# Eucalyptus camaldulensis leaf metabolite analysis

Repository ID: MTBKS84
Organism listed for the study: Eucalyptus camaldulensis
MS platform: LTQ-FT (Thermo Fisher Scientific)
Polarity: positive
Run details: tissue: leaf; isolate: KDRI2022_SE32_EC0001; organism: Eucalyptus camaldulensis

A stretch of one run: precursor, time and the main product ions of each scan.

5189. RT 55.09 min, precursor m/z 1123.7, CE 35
{"mz": [863.6,898.6,948.6,994.6,1037.6,1061.7,1065.6,1066.7,1095.6,1105.7], "h": [3,2,1,7,4,2,100,3,4,24]}

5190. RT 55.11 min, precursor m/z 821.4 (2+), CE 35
{"mz": [478.3,648.5,668.5,682.4,683.0,691.1,693.5,702.0,733.6,738.8,804.3,812.5,813.3,1133.6,1169.5,1226.5,1227.6,1246.6], "h": [33,26,82,60,32,32,26,30,40,40,84,100,47,39,51,66,42,64]}

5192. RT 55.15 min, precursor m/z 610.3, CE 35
{"mz": [174.2,195.1,196.2,236.2,365.2,366.2,368.2,369.2,397.2,398.3,434.2,436.2,437.3,448.2,449.2,577.2,578.4,592.3], "h": [3,15,3,8,10,10,8,5,74,51,3,15,8,100,65,13,17,4]}

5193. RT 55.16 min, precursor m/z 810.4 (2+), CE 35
{"mz": [439.3,666.0,680.0,722.6,727.3,728.1,736.5,787.9,788.5,792.8,793.6,994.5,1065.5,1066.6,1164.5,1165.6,1221.5,1222.6], "h": [2,15,59,13,2,4,100,13,7,3,8,5,10,3,21,8,10,4]}

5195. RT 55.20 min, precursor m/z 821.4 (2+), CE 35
{"mz": [668.6,682.2,683.0,691.1,733.7,738.9,739.6,799.1,804.6,812.7,813.6,1133.6,1134.6,1169.5,1170.4,1226.5,1227.5,1246.6], "h": [57,56,36,25,33,29,30,27,49,100,38,27,23,33,24,30,29,31]}

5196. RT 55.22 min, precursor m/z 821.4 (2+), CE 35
{"mz": [478.1,648.3,660.0,668.5,676.8,682.3,682.9,725.2,733.6,738.8,799.2,804.2,812.7,1133.5,1169.5,1226.5,1227.6,1246.6], "h": [25,25,23,62,24,50,25,37,25,29,30,58,100,39,39,55,22,35]}

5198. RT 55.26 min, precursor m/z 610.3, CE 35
{"mz": [195.1,196.2,224.2,236.2,365.2,366.2,368.1,369.2,397.3,398.3,434.2,436.2,437.2,448.2,449.3,577.3,578.3,592.3], "h": [15,2,2,7,10,6,10,4,71,32,2,13,5,100,44,14,11,4]}

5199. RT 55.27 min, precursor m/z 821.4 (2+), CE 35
{"mz": [478.3,668.5,682.3,682.9,725.0,733.7,738.8,799.1,803.8,804.5,812.7,1133.6,1169.5,1170.6,1226.5,1227.6,1246.6,1247.6], "h": [23,54,53,29,22,34,31,25,22,52,100,31,40,20,41,27,38,22]}

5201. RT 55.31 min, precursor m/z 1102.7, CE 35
{"mz": [339.2,372.1,485.3,486.3,487.1,504.3,607.3,608.4,647.3,648.3,665.3,666.3,892.4,971.4,989.2,1044.4,1084.1,1084.7], "h": [6,7,22,23,6,5,5,6,21,22,68,100,18,6,5,33,18,38]}

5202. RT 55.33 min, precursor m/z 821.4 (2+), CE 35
{"mz": [478.3,648.4,668.4,682.2,691.0,702.0,725.0,733.4,738.8,799.1,804.1,812.7,813.5,1133.5,1169.4,1226.4,1227.5,1246.5], "h": [32,30,75,69,34,32,44,30,49,30,71,100,33,59,55,51,35,46]}

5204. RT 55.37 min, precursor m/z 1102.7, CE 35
{"mz": [339.3,485.4,486.3,487.2,504.3,607.4,608.4,632.2,647.3,648.3,665.3,666.4,892.5,893.4,989.5,1043.9,1044.5,1084.5], "h": [9,12,13,8,6,11,9,9,27,24,72,100,12,7,8,12,24,41]}

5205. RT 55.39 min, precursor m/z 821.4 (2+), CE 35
{"mz": [648.2,668.5,677.1,682.5,702.0,725.5,733.3,734.0,739.0,799.3,804.3,812.8,1133.5,1169.5,1170.6,1226.6,1227.6,1246.6], "h": [17,49,31,67,25,20,17,17,52,25,59,100,36,41,17,49,19,53]}

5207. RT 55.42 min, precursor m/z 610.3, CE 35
{"mz": [174.2,195.1,196.1,224.1,236.2,365.2,366.2,368.2,369.2,397.2,398.3,436.2,437.2,448.2,449.2,577.3,578.3,592.4], "h": [3,15,3,3,7,11,8,10,4,73,44,14,7,100,60,14,16,3]}

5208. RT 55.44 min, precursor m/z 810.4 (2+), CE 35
{"mz": [308.2,439.4,666.0,680.0,722.6,727.7,736.5,780.4,788.0,793.2,794.0,994.4,1065.4,1066.6,1164.5,1165.5,1221.6,1222.5], "h": [3,2,15,59,12,6,100,2,22,9,2,4,9,4,19,9,9,4]}

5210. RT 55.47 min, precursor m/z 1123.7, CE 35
{"mz": [863.5,898.5,948.6,994.6,1037.7,1061.7,1065.6,1066.7,1095.7,1105.6], "h": [2,2,1,7,4,1,100,4,3,25]}

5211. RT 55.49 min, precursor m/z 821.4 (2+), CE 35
{"mz": [478.3,648.4,668.5,682.3,683.0,724.8,733.5,738.8,799.2,804.1,812.7,962.5,1133.6,1169.4,1170.5,1226.6,1227.7,1246.6], "h": [28,31,68,77,34,30,27,36,33,65,100,26,49,45,29,60,25,41]}

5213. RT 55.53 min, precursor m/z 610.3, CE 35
{"mz": [174.1,195.1,196.2,224.1,236.2,365.3,366.2,368.2,369.2,397.2,398.3,436.1,437.2,448.2,449.2,577.3,578.3,592.3], "h": [3,18,3,3,7,11,9,9,5,68,57,16,10,100,80,12,20,4]}

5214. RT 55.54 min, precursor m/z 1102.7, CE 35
{"mz": [339.3,485.3,486.4,487.3,607.3,608.3,647.3,648.4,665.3,666.3,713.3,746.3,875.3,892.4,893.5,971.2,1044.5,1084.6], "h": [5,15,17,8,12,6,15,24,56,100,4,5,4,12,8,6,22,44]}

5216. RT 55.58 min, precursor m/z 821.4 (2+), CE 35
{"mz": [668.5,677.2,682.4,683.0,691.1,725.1,733.5,739.0,799.1,804.2,804.9,812.8,813.6,1133.5,1169.6,1226.6,1227.6,1246.6], "h": [45,24,58,36,26,25,29,50,31,41,22,100,35,33,36,40,24,31]}

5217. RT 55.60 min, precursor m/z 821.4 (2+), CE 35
{"mz": [478.3,668.2,668.9,677.1,682.5,702.1,733.7,739.1,798.9,804.1,812.4,813.2,1133.6,1169.4,1170.5,1226.5,1246.6,1247.5], "h": [30,51,34,42,100,29,57,53,31,77,42,86,48,48,26,74,50,29]}

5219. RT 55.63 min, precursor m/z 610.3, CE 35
{"mz": [174.1,195.1,196.2,224.2,236.1,365.3,366.4,368.2,369.2,397.2,398.2,436.2,437.1,448.2,449.2,577.2,578.3,592.3], "h": [4,14,6,4,7,11,12,10,5,65,77,11,16,100,100,16,21,4]}

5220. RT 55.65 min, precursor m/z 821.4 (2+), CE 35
{"mz": [478.3,668.5,677.1,682.5,691.1,725.2,739.1,799.1,804.2,812.4,813.1,962.4,1133.6,1169.5,1226.6,1227.6,1246.6,1247.7], "h": [33,71,30,100,42,40,53,47,100,55,89,31,54,60,59,30,55,32]}

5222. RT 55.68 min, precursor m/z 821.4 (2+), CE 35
{"mz": [478.3,668.4,677.1,682.5,690.8,725.1,733.7,739.1,799.1,804.2,812.4,813.1,962.5,1133.5,1169.5,1226.6,1227.5,1246.8], "h": [29,69,42,100,28,40,32,55,36,54,56,83,27,40,49,47,37,42]}

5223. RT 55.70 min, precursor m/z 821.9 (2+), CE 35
{"mz": [478.4,668.6,682.6,691.1,725.0,733.6,738.9,799.2,804.3,804.9,812.7,813.5,1133.6,1169.5,1170.6,1226.5,1227.5,1246.6], "h": [21,62,77,24,27,33,42,24,46,19,100,49,39,41,22,41,22,29]}

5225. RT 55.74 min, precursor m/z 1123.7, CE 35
{"mz": [863.6,898.6,948.6,994.6,1037.6,1061.7,1065.6,1066.6,1095.6,1105.7], "h": [3,2,1,7,4,2,100,4,4,25]}

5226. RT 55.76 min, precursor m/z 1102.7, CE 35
{"mz": [485.4,486.3,607.4,608.4,633.1,647.3,648.3,665.3,666.2,875.5,891.9,892.6,893.4,923.5,971.3,1044.4,1074.6,1084.7], "h": [11,27,8,18,7,17,34,67,100,7,7,8,8,6,12,24,7,45]}

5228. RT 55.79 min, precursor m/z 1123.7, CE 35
{"mz": [863.5,898.6,948.6,994.6,1037.6,1061.7,1065.6,1066.7,1095.6,1105.7], "h": [3,2,1,8,4,2,100,3,4,24]}

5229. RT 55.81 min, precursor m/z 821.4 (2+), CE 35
{"mz": [478.2,668.3,669.0,677.1,682.2,682.9,691.0,725.2,739.0,799.1,804.2,812.7,1133.5,1169.5,1170.7,1226.5,1246.6,1247.6], "h": [22,41,26,34,60,22,24,25,39,36,57,100,34,30,20,62,38,21]}

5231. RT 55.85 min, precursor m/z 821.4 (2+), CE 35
{"mz": [668.3,668.9,676.9,682.5,690.9,702.1,733.6,739.1,799.1,803.7,804.5,812.8,1133.5,1169.5,1226.5,1227.6,1246.6,1247.6], "h": [32,19,19,71,31,21,28,55,33,23,51,100,31,40,50,25,49,18]}

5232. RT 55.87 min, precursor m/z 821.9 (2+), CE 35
{"mz": [478.2,668.3,669.1,682.2,683.1,702.2,738.9,798.9,804.3,805.1,812.7,813.7,1133.5,1169.5,1170.5,1226.5,1227.5,1246.6], "h": [22,30,25,58,37,20,40,21,42,33,100,33,28,34,24,44,31,35]}

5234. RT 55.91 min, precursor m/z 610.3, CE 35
{"mz": [174.1,195.1,196.1,224.2,236.1,365.3,366.3,368.2,369.3,397.2,398.3,436.1,437.2,448.2,449.2,577.3,578.4,592.3], "h": [3,16,3,3,7,11,9,9,5,72,46,14,8,100,56,14,13,5]}

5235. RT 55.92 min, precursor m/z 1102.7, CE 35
{"mz": [338.9,485.3,486.4,487.3,607.4,608.3,647.3,648.4,665.2,666.4,835.3,892.5,893.4,971.5,989.5,1044.5,1084.0,1084.8], "h": [9,10,14,8,9,6,26,29,63,100,6,10,4,8,6,23,5,38]}

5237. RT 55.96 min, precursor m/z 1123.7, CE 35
{"mz": [863.4,898.5,948.7,994.6,1037.6,1061.7,1065.6,1066.6,1095.6,1105.7], "h": [2,2,2,7,4,2,100,4,3,25]}

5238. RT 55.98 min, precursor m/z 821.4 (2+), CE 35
{"mz": [478.3,648.5,668.3,668.9,682.5,691.1,702.0,733.6,739.0,804.1,805.0,812.9,1133.4,1141.6,1169.5,1226.5,1227.6,1246.6], "h": [28,23,39,35,99,30,22,42,36,61,22,100,30,22,42,56,31,53]}

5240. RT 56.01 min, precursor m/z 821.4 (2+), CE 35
{"mz": [478.3,668.6,677.1,682.5,691.1,725.1,733.4,739.1,799.1,804.2,812.7,1133.5,1169.5,1170.5,1226.5,1227.6,1246.6,1247.7], "h": [20,64,18,81,24,26,20,48,28,57,100,31,41,19,55,22,34,24]}

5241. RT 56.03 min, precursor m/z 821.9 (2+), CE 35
{"mz": [478.2,668.3,682.1,682.9,691.1,725.1,733.6,739.1,804.2,805.0,812.4,813.1,1133.5,1169.6,1226.5,1227.7,1246.6,1247.6], "h": [27,39,36,72,27,33,41,58,52,34,48,100,44,55,38,32,37,35]}

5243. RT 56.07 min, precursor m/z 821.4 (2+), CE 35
{"mz": [478.3,668.5,677.0,682.6,702.1,733.6,739.1,799.2,804.2,804.9,812.4,813.2,1133.5,1169.5,1170.6,1226.4,1227.6,1246.6], "h": [28,52,24,67,22,21,56,22,61,26,37,100,28,38,21,47,23,35]}

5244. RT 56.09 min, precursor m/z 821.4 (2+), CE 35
{"mz": [478.3,668.5,682.2,682.9,690.6,733.6,739.0,799.2,804.2,812.6,1059.5,1133.6,1169.5,1170.6,1226.5,1227.5,1246.6,1247.6], "h": [37,96,90,38,32,47,42,49,97,100,28,60,82,27,78,29,57,32]}

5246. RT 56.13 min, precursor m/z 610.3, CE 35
{"mz": [174.1,195.1,196.2,236.3,365.2,366.2,368.1,369.2,397.3,398.4,436.2,437.2,448.2,449.2,577.3,578.3,592.3,593.2], "h": [3,16,3,7,12,8,12,5,73,56,13,10,100,77,14,19,5,3]}

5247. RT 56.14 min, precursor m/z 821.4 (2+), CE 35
{"mz": [478.3,668.5,677.0,682.5,725.1,733.7,738.9,739.6,799.1,804.7,812.7,813.5,1133.5,1169.5,1170.5,1226.5,1246.6,1247.6], "h": [27,50,27,89,40,33,31,25,37,58,100,38,41,38,27,38,36,27]}

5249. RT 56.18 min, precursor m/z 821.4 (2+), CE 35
{"mz": [648.3,668.4,669.0,677.1,682.5,725.1,733.6,738.8,799.3,804.3,812.3,813.1,962.5,1133.6,1169.5,1170.6,1226.5,1246.7], "h": [26,32,28,36,82,44,43,31,26,100,49,85,25,44,50,22,74,48]}

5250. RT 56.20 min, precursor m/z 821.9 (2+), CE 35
{"mz": [478.3,648.3,668.3,669.0,682.5,733.7,739.0,799.2,804.2,805.1,812.7,813.7,1133.5,1134.6,1169.4,1226.5,1227.5,1246.5], "h": [18,16,24,34,74,21,34,24,43,26,100,33,21,18,25,37,17,30]}

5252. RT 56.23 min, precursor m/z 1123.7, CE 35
{"mz": [863.5,898.6,948.6,994.6,1037.6,1061.7,1065.6,1066.6,1095.7,1105.7], "h": [3,2,1,8,4,2,100,3,4,25]}

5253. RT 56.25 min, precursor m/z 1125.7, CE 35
{"mz": [864.5,865.6,899.5,900.6,950.6,995.6,996.6,1038.6,1039.6,1063.1,1065.9,1066.8,1067.7,1068.7,1096.6,1097.7,1106.7,1107.7], "h": [2,3,3,1,1,5,7,3,4,2,8,76,100,2,3,5,14,32]}

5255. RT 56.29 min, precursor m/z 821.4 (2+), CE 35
{"mz": [478.3,668.4,669.0,682.5,690.9,733.6,739.0,799.2,804.3,805.1,812.7,813.4,1133.6,1169.5,1226.6,1227.6,1246.6,1247.7], "h": [21,32,34,78,23,34,56,27,51,26,100,38,27,37,34,29,34,22]}

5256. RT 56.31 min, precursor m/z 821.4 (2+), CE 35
{"mz": [478.3,648.4,668.3,668.9,682.4,690.8,725.1,733.4,739.0,799.1,804.1,804.8,812.8,1133.5,1169.5,1226.5,1246.6,1247.6], "h": [24,17,37,25,100,17,24,23,37,24,54,37,83,43,39,55,43,19]}

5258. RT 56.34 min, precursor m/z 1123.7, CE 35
{"mz": [863.6,898.5,948.6,994.5,1037.6,1061.6,1065.6,1066.7,1095.6,1105.7,1106.6], "h": [2,1,1,8,4,2,100,3,4,25,1]}

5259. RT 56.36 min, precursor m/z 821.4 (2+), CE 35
{"mz": [478.2,668.5,682.5,691.1,702.3,733.6,739.0,799.2,804.2,804.9,812.7,813.5,1133.4,1169.6,1170.6,1226.5,1246.6,1247.6], "h": [24,39,76,18,18,25,53,27,45,25,100,33,33,28,19,38,38,24]}

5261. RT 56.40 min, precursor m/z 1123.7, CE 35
{"mz": [863.4,881.5,898.5,948.6,994.6,1037.7,1061.7,1065.6,1066.6,1095.6,1105.7], "h": [2,1,2,1,7,3,1,100,4,4,26]}

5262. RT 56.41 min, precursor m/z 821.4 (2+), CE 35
{"mz": [478.3,668.6,682.2,682.9,691.1,725.0,733.7,739.0,799.2,804.6,812.8,813.5,962.5,1133.5,1169.4,1226.5,1227.5,1246.6], "h": [35,82,80,33,41,36,36,52,36,72,100,29,30,38,52,52,28,46]}

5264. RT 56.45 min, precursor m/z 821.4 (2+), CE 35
{"mz": [478.3,668.6,677.1,682.5,691.0,702.0,725.0,733.6,739.1,799.1,804.5,812.4,813.1,1133.5,1169.4,1226.5,1227.6,1246.6], "h": [29,65,36,97,38,22,24,27,49,24,85,61,100,29,50,39,24,46]}

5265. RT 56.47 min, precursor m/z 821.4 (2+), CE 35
{"mz": [478.4,668.5,682.3,682.9,702.1,724.9,738.9,799.4,803.7,804.5,812.7,1133.5,1169.5,1170.6,1226.5,1227.5,1246.6,1247.6], "h": [29,48,59,49,32,32,40,28,22,65,100,39,42,22,52,36,55,24]}

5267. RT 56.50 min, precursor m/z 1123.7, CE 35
{"mz": [863.5,898.6,948.6,994.6,1037.6,1061.7,1065.6,1066.6,1095.6,1105.7,1106.6], "h": [2,2,2,8,4,2,100,4,4,25,1]}

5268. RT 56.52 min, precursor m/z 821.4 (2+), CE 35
{"mz": [478.2,668.4,677.1,682.5,691.0,725.1,733.4,739.1,747.4,804.2,812.7,962.5,1133.6,1134.6,1169.4,1226.5,1227.5,1246.6], "h": [23,68,29,82,23,29,33,59,21,57,100,20,39,25,45,55,30,35]}

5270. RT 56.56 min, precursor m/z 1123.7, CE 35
{"mz": [863.6,898.5,948.5,994.6,1037.6,1061.7,1065.6,1066.6,1095.7,1105.7], "h": [2,1,1,8,4,2,100,3,4,24]}

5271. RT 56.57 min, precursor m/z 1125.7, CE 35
{"mz": [864.5,865.5,882.5,900.7,950.2,995.7,996.7,1038.8,1039.6,1063.7,1065.6,1066.6,1067.6,1068.7,1096.6,1097.6,1106.6,1107.7], "h": [2,2,1,1,1,4,6,2,4,2,4,50,100,2,2,3,10,28]}

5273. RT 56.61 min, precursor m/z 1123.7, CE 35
{"mz": [863.5,898.7,948.6,994.6,1037.6,1061.7,1065.6,1066.7,1095.6,1105.7], "h": [3,2,1,8,4,2,100,3,4,24]}

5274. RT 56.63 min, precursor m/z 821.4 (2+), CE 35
{"mz": [648.3,668.6,677.2,682.3,683.0,739.0,804.1,805.0,812.7,813.5,1133.5,1134.6,1169.5,1170.5,1226.5,1227.5,1246.5,1247.6], "h": [20,53,31,58,41,46,39,29,100,25,32,19,34,21,49,25,28,20]}

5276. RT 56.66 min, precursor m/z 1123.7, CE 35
{"mz": [863.4,898.7,948.7,994.6,1037.7,1061.7,1065.6,1066.6,1095.6,1105.7], "h": [2,2,1,7,4,2,100,3,3,23]}

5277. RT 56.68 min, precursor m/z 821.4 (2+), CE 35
{"mz": [668.5,677.1,682.3,683.0,691.1,739.0,799.1,804.6,812.7,813.6,962.6,1133.5,1169.5,1170.5,1226.6,1227.6,1246.6,1247.7], "h": [50,23,50,37,20,37,18,45,100,27,17,28,34,18,38,21,34,18]}

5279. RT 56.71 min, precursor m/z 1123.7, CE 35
{"mz": [863.4,881.4,898.5,948.6,994.6,1037.7,1061.7,1065.6,1066.6,1095.7,1105.6,1106.6], "h": [2,1,2,1,7,4,2,100,4,3,24,1]}

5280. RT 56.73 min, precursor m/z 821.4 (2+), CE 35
{"mz": [478.3,648.2,668.6,682.5,690.8,725.1,733.7,739.1,798.9,804.2,812.8,1133.5,1134.6,1169.6,1226.5,1227.6,1246.6,1247.7], "h": [21,19,52,100,21,22,20,41,20,63,90,27,18,30,41,24,34,23]}

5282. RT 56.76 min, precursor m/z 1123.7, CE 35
{"mz": [863.5,898.6,948.7,994.6,1037.7,1061.7,1065.6,1066.6,1095.7,1105.7], "h": [2,2,2,8,4,2,100,4,3,25]}

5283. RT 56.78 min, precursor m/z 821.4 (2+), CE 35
{"mz": [478.3,668.6,677.1,682.6,702.1,733.7,739.0,799.1,804.1,804.8,812.4,813.1,1133.5,1169.5,1226.6,1227.5,1246.5,1247.6], "h": [33,71,43,82,30,27,55,27,59,40,38,100,39,41,62,31,37,27]}

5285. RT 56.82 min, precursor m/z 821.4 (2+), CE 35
{"mz": [478.3,648.4,668.3,677.1,682.5,691.1,725.0,738.9,799.0,804.3,812.7,1133.6,1169.4,1170.6,1226.5,1227.5,1246.5,1247.7], "h": [24,25,46,35,86,34,36,38,32,55,100,41,41,26,49,26,28,22]}

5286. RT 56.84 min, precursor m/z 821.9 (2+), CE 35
{"mz": [648.4,668.5,677.0,682.5,725.1,733.7,738.9,739.5,798.9,804.6,812.7,813.6,1133.6,1169.4,1170.4,1226.5,1227.5,1246.6], "h": [18,51,22,75,28,25,21,20,20,77,100,33,30,26,24,45,19,31]}

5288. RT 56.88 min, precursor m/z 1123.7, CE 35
{"mz": [863.5,898.5,948.6,994.6,1037.6,1061.7,1065.6,1066.7,1095.7,1105.7,1106.8], "h": [2,2,1,8,3,1,100,4,3,26,1]}

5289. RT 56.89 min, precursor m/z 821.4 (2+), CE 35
{"mz": [478.3,668.3,677.0,682.5,690.7,724.8,733.3,739.1,799.3,804.1,812.6,1133.6,1169.5,1170.5,1226.5,1227.6,1246.6,1247.7], "h": [19,40,26,100,19,16,17,66,36,55,96,30,33,24,53,25,36,18]}

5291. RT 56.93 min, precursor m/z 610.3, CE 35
{"mz": [195.1,196.2,236.1,237.3,365.2,366.3,368.2,369.3,397.2,398.3,436.2,437.2,448.2,449.3,577.4,578.4,592.2,593.3], "h": [15,3,9,4,9,11,10,5,76,62,15,10,100,77,12,18,5,4]}

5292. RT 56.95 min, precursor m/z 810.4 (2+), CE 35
{"mz": [308.2,439.2,665.8,666.5,680.0,722.6,727.6,736.5,787.9,788.5,793.1,994.4,1065.5,1066.5,1164.5,1165.6,1221.6,1222.7], "h": [3,2,10,4,59,14,5,100,11,6,8,4,10,3,19,8,10,3]}

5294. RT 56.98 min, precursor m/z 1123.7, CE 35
{"mz": [863.5,898.6,948.6,994.6,1037.6,1061.7,1065.6,1066.6,1095.7,1105.7,1106.7], "h": [2,1,2,7,4,1,100,4,3,23,1]}

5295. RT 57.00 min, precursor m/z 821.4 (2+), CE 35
{"mz": [478.4,648.3,668.5,682.2,682.9,690.9,725.1,739.1,799.2,804.3,812.7,813.4,1133.6,1169.5,1226.6,1227.6,1246.6,1247.7], "h": [24,26,68,71,42,23,32,59,39,71,100,30,31,52,55,26,53,25]}
